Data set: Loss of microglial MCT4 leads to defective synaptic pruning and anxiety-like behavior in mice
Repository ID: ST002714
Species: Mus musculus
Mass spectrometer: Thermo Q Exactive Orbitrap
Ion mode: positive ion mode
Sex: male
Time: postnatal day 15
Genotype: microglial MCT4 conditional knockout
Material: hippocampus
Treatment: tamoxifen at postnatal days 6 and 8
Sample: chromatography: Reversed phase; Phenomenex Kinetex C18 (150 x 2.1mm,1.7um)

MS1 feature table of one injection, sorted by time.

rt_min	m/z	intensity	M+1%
0.51	303.058	3.6e4	-
0.51	179.991	3.3e4	-
0.51	145.086	3.3e4	-
0.51	124.087	3.0e4	-
0.51	195.122	2.8e4	-
0.52	154.985	1.4e5	-
0.52	183.982	5.9e4	-
0.52	286.855	5.4e4	-
0.52	141.965	4.8e4	-
0.52	169.998	4.2e4	-
0.52	159.976	3.2e4	-
0.52	89.071	3.1e4	-
0.52	106.029	3.1e4	-
0.53	142.978	4.5e4	-
0.53	119.025	3.1e4	-
0.53	190.988	3.0e4	-
0.53	208.944	2.8e4	-
0.53	211.132	4.0e4	-
0.53	123.965	3.7e4	-
0.53	132.987	3.2e4	-
0.53	127.982	2.9e4	-
0.54	110.016	1.5e5	-
0.54	154.996	1.2e5	-
0.54	110.023	1.0e5	-
0.54	113.969	5.6e4	-
0.54	359.819	3.6e4	-
0.54	93.016	3.5e4	-
0.54	98.060	3.2e4	-
0.54	113.960	1.5e5	-
0.54	154.984	1.4e5	-
0.54	168.010	3.7e4	-
0.54	155.001	3.0e4	-
0.54	151.076	2.9e4	-
0.54	303.884	2.9e4	-
0.55	125.964	5.9e4	-
0.55	348.070	3.2e4	-
0.55	203.223	4.5e5	-
0.55	93.602	4.6e4	-
0.55	100.039	3.6e4	-
0.55	161.974	3.6e4	-
0.55	127.972	3.1e4	-
0.56	181.988	3.2e5	-
0.56	153.994	2.4e5	-
0.56	89.008	1.3e5	-
0.56	151.938	4.2e4	-
0.56	199.001	3.0e4	-
0.57	208.087	3.7e5	-
0.57	112.112	2.1e5	-
0.57	160.181	9.9e4	-
0.57	246.862	6.8e4	-
0.57	115.968	5.8e4	-
0.57	112.520	5.7e4	-
0.57	329.918	5.5e4	-
0.57	444.807	4.9e4	-
0.57	226.016	4.7e4	-
0.57	339.861	4.6e4	-
0.57	187.964	4.5e4	-
0.57	150.996	4.5e4	-
0.57	288.891	4.3e4	-
0.57	318.887	3.9e4	-
0.57	150.014	3.9e4	-
0.57	72.045	3.8e4	-
0.57	259.894	3.5e4	-
0.57	240.032	3.3e4	-
0.57	151.983	3.3e4	-
0.57	88.952	3.3e4	-
0.57	210.085	1.5e5	-
0.57	65.073	1.1e5	-
0.57	113.017	1.0e5	-
0.57	202.228	6.4e4	-
0.58	68.993	3.4e5	-
0.59	74.032	5.1e5	-
0.59	183.985	1.8e5	-
0.59	91.006	1.3e5	-
0.59	122.520	1.2e5	-
0.59	299.964	1.1e5	-
0.59	92.541	1.1e5	-
0.59	232.923	1.0e5	-
0.59	155.502	9.7e4	-
0.59	96.535	9.0e4	-
0.59	225.996	7.9e4	-
0.59	98.961	7.6e4	-
0.59	135.970	5.4e4	-
0.59	173.117	5.2e4	-
0.59	234.181	4.7e4	-
0.59	203.007	5.1e5	-
0.59	91.543	5.1e5	-
0.59	140.986	4.2e5	-
0.59	111.010	4.1e5	-
0.59	95.546	3.9e5	-
0.59	142.052	3.5e5	-
0.59	273.949	3.2e5	-
0.59	103.050	3.1e5	-
0.59	114.558	3.0e5	-
0.59	239.967	2.8e5	-
0.59	105.003	2.6e5	-
0.59	165.051	2.6e5	-
0.59	165.068	2.4e5	-
0.59	149.598	2.4e5	-
0.59	144.957	2.1e5	-
0.59	120.033	2.1e5	-
0.59	272.942	2.1e5	-
0.59	280.993	1.7e5	-
0.59	179.991	1.6e5	-
0.59	86.993	1.6e5	-
0.59	142.035	1.6e5	-
0.59	257.977	1.5e5	-
0.59	323.926	1.5e5	-
0.59	244.947	1.4e5	-
0.59	141.994	1.4e5	-
0.59	71.530	1.3e5	-
0.59	133.975	1.3e5	-
0.59	157.046	1.3e5	-
0.59	180.062	1.2e5	-
0.59	282.900	1.2e5	-
0.59	126.595	1.1e5	-
0.59	177.996	1.1e5	-
0.59	215.994	1.1e5	-
0.59	194.059	9.8e4	-
0.59	112.021	9.3e4	-
0.59	341.925	8.7e4	-
0.59	112.087	8.5e4	-
0.59	91.505	8.3e4	-
0.59	249.012	6.4e4	-
0.59	373.875	6.1e4	-
0.59	146.497	5.7e4	-
0.59	137.096	5.1e4	-
0.59	290.887	4.4e4	-
0.60	207.986	2.8e5	-
0.60	90.009	2.6e5	-
0.60	109.076	2.5e5	-
0.60	119.036	1.7e5	-
0.60	159.150	1.2e5	-
0.60	139.035	1.2e5	-
0.60	149.953	1.0e5	-
0.60	143.981	7.4e4	-
0.60	216.951	7.1e4	-
0.60	111.024	6.5e4	-
0.60	194.975	5.3e4	-
0.60	144.102	2.7e5	-
0.60	190.979	1.6e5	-
0.60	174.160	1.6e5	-
0.60	139.098	1.1e5	-
0.60	192.976	1.0e5	-
0.60	298.187	9.1e4	-
0.61	161.129	5.9e5	-
0.61	241.130	5.7e5	-
0.61	198.088	5.3e5	-
0.61	133.097	4.7e5	-
0.61	298.097	3.9e5	-
0.61	116.071	3.4e5	-
0.61	182.056	3.3e5	-
0.61	129.102	2.2e5	-
0.61	114.562	1.6e5	-
0.61	121.570	1.5e5	-
0.61	325.161	1.3e5	-
0.61	136.062	9.5e4	-
0.62	110.071	5.2e5	-
0.62	224.103	4.8e5	-
0.62	220.935	2.1e5	-
0.62	288.919	2.1e5	-
0.62	204.957	1.8e5	-
0.62	229.155	1.8e5	-
0.62	249.096	1.2e5	-
0.62	70.065	9.2e4	-
0.62	304.895	5.9e5	-
0.62	223.025	5.2e5	-
0.62	388.856	4.3e5	-
0.62	404.830	4.0e5	-
0.62	200.041	3.7e5	-
0.62	170.093	3.7e5	-
0.62	472.818	3.6e5	-
0.62	236.907	3.5e5	-
0.62	456.843	3.0e5	-
0.62	252.881	2.9e5	-
0.62	194.033	2.8e5	-
0.62	197.101	2.5e5	-
0.62	540.805	2.3e5	-
0.62	246.181	2.3e5	-
0.62	196.878	1.7e5	-
0.62	374.973	1.6e5	-
0.62	338.841	1.1e5	-
0.62	351.990	1.1e5	-
0.62	124.096	9.7e4	-
0.62	65.061	9.7e4	-
0.63	698.773	5.9e5	-
0.63	614.811	5.5e5	-
0.63	352.816	5.2e5	-
0.63	530.849	5.1e5	-
0.63	268.855	4.5e5	-
0.63	446.888	3.5e5	-
0.63	205.155	3.5e5	-
0.63	488.791	3.2e5	-
0.63	396.872	3.0e5	-
0.63	420.804	2.7e5	-
0.63	598.837	2.5e5	-
0.63	556.779	2.0e5	-
0.63	624.767	1.7e5	-
0.63	504.765	1.6e5	-
0.63	284.137	1.4e5	-
0.63	514.875	1.4e5	-
0.63	692.754	1.3e5	-
0.63	294.939	9.4e4	-
0.63	480.834	5.0e5	-
0.63	564.795	4.9e5	-
0.63	213.075	4.0e5	-
0.63	231.989	3.7e5	-
0.63	328.885	3.4e5	-
0.63	235.057	3.1e5	-
0.63	201.089	2.9e5	-
0.63	108.949	2.5e5	-
0.64	86.909	5.2e5	-
0.64	265.112	3.3e5	-
0.64	193.983	2.8e5	-
0.64	254.019	1.8e5	-
0.65	223.075	6.1e5	-
0.65	207.998	5.4e5	-
0.65	420.015	5.0e5	-
0.65	399.145	4.9e5	-
0.65	457.971	4.6e5	-
0.65	473.945	4.6e5	-
0.65	165.974	4.4e5	-
0.65	294.073	3.4e5	-
0.65	435.062	3.4e5	-
0.65	457.044	3.4e5	-
0.65	295.001	3.3e5	-
0.65	304.997	2.9e5	-
0.65	224.028	2.4e5	-
0.65	419.088	5.6e5	-
0.65	304.956	5.6e5	-
0.65	414.038	5.4e5	-
0.65	392.056	5.3e5	-
0.65	152.014	5.2e5	-
0.65	288.992	5.2e5	-
0.65	105.104	5.0e5	-
0.65	345.983	4.6e5	-
0.65	331.070	4.6e5	-
0.65	231.065	4.5e5	-
0.65	68.050	4.4e5	-
0.65	261.994	4.4e5	-
0.65	561.003	4.3e5	-
0.65	541.018	4.3e5	-
0.65	105.068	4.0e5	-
0.65	272.091	3.9e5	-
0.65	430.012	3.9e5	-
0.65	560.075	3.5e5	-
0.65	288.095	3.2e5	-
0.65	216.063	3.1e5	-
0.65	400.029	3.1e5	-
0.65	347.044	3.0e5	-
0.65	360.005	2.0e5	-
0.65	243.074	1.6e5	-
0.66	295.114	6.1e5	-
0.66	525.100	5.7e5	-
0.66	294.129	5.5e5	-
0.66	123.515	5.1e5	-
0.66	376.051	4.7e5	-
0.66	420.072	4.5e5	-
0.66	108.011	4.2e5	-
0.66	539.109	4.0e5	-
0.66	295.057	4.0e5	-
0.66	309.088	3.2e5	-
0.66	253.032	2.6e5	-
0.66	288.984	2.5e5	-
0.66	489.114	2.4e5	-
0.66	452.009	6.0e5	-
0.66	315.143	5.9e5	-
0.66	127.022	5.3e5	-
0.66	132.520	4.9e5	-
0.66	167.049	4.7e5	-
0.66	279.048	3.5e5	-
0.66	158.962	3.5e5	-
0.66	125.000	3.3e5	-
0.66	298.993	2.9e5	-
0.66	408.090	2.1e5	-
0.66	427.095	2.1e5	-
0.66	112.896	2.0e5	-
0.66	320.961	2.0e5	-
0.66	447.067	1.8e5	-
0.66	436.020	1.7e5	-
0.67	276.119	5.6e5	-
0.67	326.994	4.9e5	-
0.67	289.079	4.8e5	-
0.67	87.055	4.0e5	-
0.67	172.031	3.1e5	-
0.67	214.051	2.9e5	-
0.67	326.010	1.9e5	-
0.67	204.995	4.0e5	-
0.67	121.012	2.8e5	-
0.67	311.022	2.0e5	-
0.67	223.006	1.2e5	-
0.67	348.977	9.7e4	-
0.68	332.095	5.6e5	-
0.68	292.102	3.8e5	-
0.68	189.123	2.7e5	-
0.68	664.117	2.6e5	-
0.68	201.991	2.3e5	-
0.68	274.092	3.9e5	-
0.68	237.956	2.7e5	-
0.68	246.021	2.4e5	-
0.69	325.043	5.7e5	-
0.69	231.098	3.0e5	-
0.69	147.113	1.7e5	-
0.70	233.113	5.3e5	-
0.70	189.040	4.9e5	-
0.70	655.154	4.3e5	-
0.70	134.027	4.2e5	-
0.70	187.108	3.4e5	-
0.70	97.028	2.6e5	-
0.70	174.088	2.5e5	-
0.70	90.008	2.4e5	-
0.70	113.023	2.0e5	-
0.70	144.102	1.8e5	-
0.70	175.108	1.6e5	-
0.70	199.021	5.7e5	-
0.70	224.128	5.2e5	-
0.70	307.083	5.1e5	-
0.70	449.110	5.0e5	-
0.70	147.044	4.7e5	-
0.70	85.028	4.3e5	-
0.70	195.521	4.0e5	-
0.70	262.165	4.0e5	-
0.70	282.119	4.0e5	-
0.70	261.144	4.0e5	-
0.70	406.007	3.9e5	-
0.70	256.103	3.9e5	-
0.70	104.053	3.8e5	-
0.70	245.077	3.6e5	-
0.70	189.087	3.5e5	-
0.70	119.036	3.0e5	-
0.70	537.058	2.5e5	-
0.70	148.043	2.4e5	-
0.70	521.086	2.2e5	-
0.70	524.103	2.2e5	-
0.70	213.123	1.9e5	-
0.70	211.069	1.8e5	-
0.71	459.987	4.1e5	-
0.71	137.516	4.0e5	-
0.71	305.098	3.4e5	-
0.71	405.023	3.2e5	-
0.71	390.034	2.7e5	-
0.71	208.133	2.3e5	-
0.71	190.071	1.9e5	-
0.71	221.004	1.6e5	-
0.71	352.055	1.5e5	-
0.71	236.977	1.4e5	-
0.71	212.053	1.4e5	-
0.71	140.011	5.9e5	-
0.71	260.992	4.1e5	-
0.71	354.989	3.1e5	-
0.71	284.134	2.4e5	-
0.71	306.978	2.3e5	-
0.71	373.086	1.9e5	-
0.71	369.962	1.9e5	-
0.71	113.000	1.8e5	-
0.71	243.026	1.6e5	-
0.71	223.964	1.2e5	-
0.71	312.963	1.1e5	-
0.72	235.993	3.3e5	-
0.72	367.150	1.5e5	-
0.72	133.927	1.5e5	-
0.72	213.983	4.8e5	-
0.72	265.951	4.5e5	-
0.72	283.019	3.7e5	-
0.72	261.037	2.1e5	-
0.72	170.961	2.0e5	-
0.72	163.956	2.0e5	-
0.72	389.050	1.7e5	-
0.72	236.972	1.6e5	-
0.72	243.074	1.3e5	-
0.72	370.994	8.6e4	-
0.73	229.907	2.2e5	-
0.73	215.980	1.7e5	-
0.73	222.012	1.6e5	-
0.73	192.025	1.0e5	-
0.73	122.974	9.6e4	-
0.73	123.050	2.3e5	-
0.74	106.023	1.7e5	-
0.74	98.036	9.9e4	-
0.74	236.957	8.2e4	-
0.74	425.929	8.0e4	-
0.74	327.952	4.5e5	-
0.74	291.907	2.9e5	-
0.74	253.008	2.3e5	-
0.74	239.936	2.1e5	-
0.74	347.025	1.5e5	-
0.74	202.029	1.4e5	-
0.74	353.006	1.3e5	-
0.74	177.534	1.3e5	-
0.74	156.984	1.0e5	-
0.74	118.979	9.6e4	-
0.74	106.520	9.4e4	-
0.74	141.994	9.1e4	-
0.74	131.011	8.9e4	-
0.74	320.006	8.3e4	-
0.74	212.012	8.1e4	-
0.74	116.986	8.1e4	-
0.74	270.933	7.9e4	-
0.74	182.994	7.2e4	-
0.75	130.018	2.2e5	-
